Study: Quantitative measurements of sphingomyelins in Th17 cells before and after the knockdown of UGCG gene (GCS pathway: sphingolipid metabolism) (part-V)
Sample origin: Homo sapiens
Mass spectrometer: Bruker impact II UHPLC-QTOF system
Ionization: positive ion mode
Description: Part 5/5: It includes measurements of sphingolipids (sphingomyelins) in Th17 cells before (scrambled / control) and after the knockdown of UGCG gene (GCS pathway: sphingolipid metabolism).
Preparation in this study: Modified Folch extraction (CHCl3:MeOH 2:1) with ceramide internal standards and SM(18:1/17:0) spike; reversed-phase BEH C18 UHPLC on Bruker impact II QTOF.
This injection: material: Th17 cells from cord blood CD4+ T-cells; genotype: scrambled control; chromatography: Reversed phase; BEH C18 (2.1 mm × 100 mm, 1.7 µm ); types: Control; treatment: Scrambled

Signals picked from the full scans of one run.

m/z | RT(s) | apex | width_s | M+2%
625.455 | 275 | 1.1e3 | 4 | -
383.289 | 276 | 6.1e3 | 4 | 11
345.333 | 276 | 4.0e3 | 4 | -
411.343 | 276 | 1.3e3 | 5 | -
706.511 | 276 | 1.1e3 | 4 | -
367.316 | 276 | 1.0e4 | 4 | -
451.336 | 276 | 3.6e3 | 4 | -
421.325 | 276 | 3.2e3 | 9 | -
321.312 | 276 | 1.4e3 | 4 | -
573.412 | 276 | 1.1e3 | 6 | -
467.310 | 277 | 7.1e3 | 4 | 14
442.297 | 277 | 2.2e3 | 13 | -
675.672 | 277 | 2.0e3 | 3 | -
723.531 | 277 | 1.2e3 | 6 | -
624.536 | 277 | 1.7e3 | 6 | -
365.299 | 277 | 1.2e3 | 5 | -
750.559 | 278 | 5.6e3 | 5 | -
552.479 | 278 | 3.3e3 | 5 | -
421.173 | 278 | 1.3e3 | 4 | -
493.326 | 278 | 8.8e3 | 7 | 11
564.398 | 278 | 3.7e3 | 5 | 10
477.351 | 278 | 3.2e3 | 4 | -
437.299 | 278 | 2.4e3 | 13 | -
599.403 | 278 | 1.8e3 | 5 | -
777.578 | 279 | 2.4e3 | 8 | -
816.566 | 279 | 1.2e3 | 9 | -
472.396 | 279 | 1.0e3 | 5 | -
437.359 | 279 | 1.0e3 | 5 | -
343.318 | 279 | 1.2e3 | 7 | -
513.412 | 280 | 2.0e3 | 7 | -
289.020 | 280 | 1.2e3 | 137 | -
551.399 | 280 | 1.0e3 | 5 | -
400.348 | 280 | 9.9e2 | 15 | -
553.403 | 281 | 3.4e3 | 10 | -
471.284 | 281 | 2.2e3 | 11 | -
494.348 | 281 | 1.5e3 | 2 | -
231.889 | 281 | 1.5e3 | 95 | -
528.469 | 281 | 1.2e3 | 5 | -
327.250 | 281 | 1.2e3 | 4 | -
270.240 | 281 | 1.1e3 | 5 | -
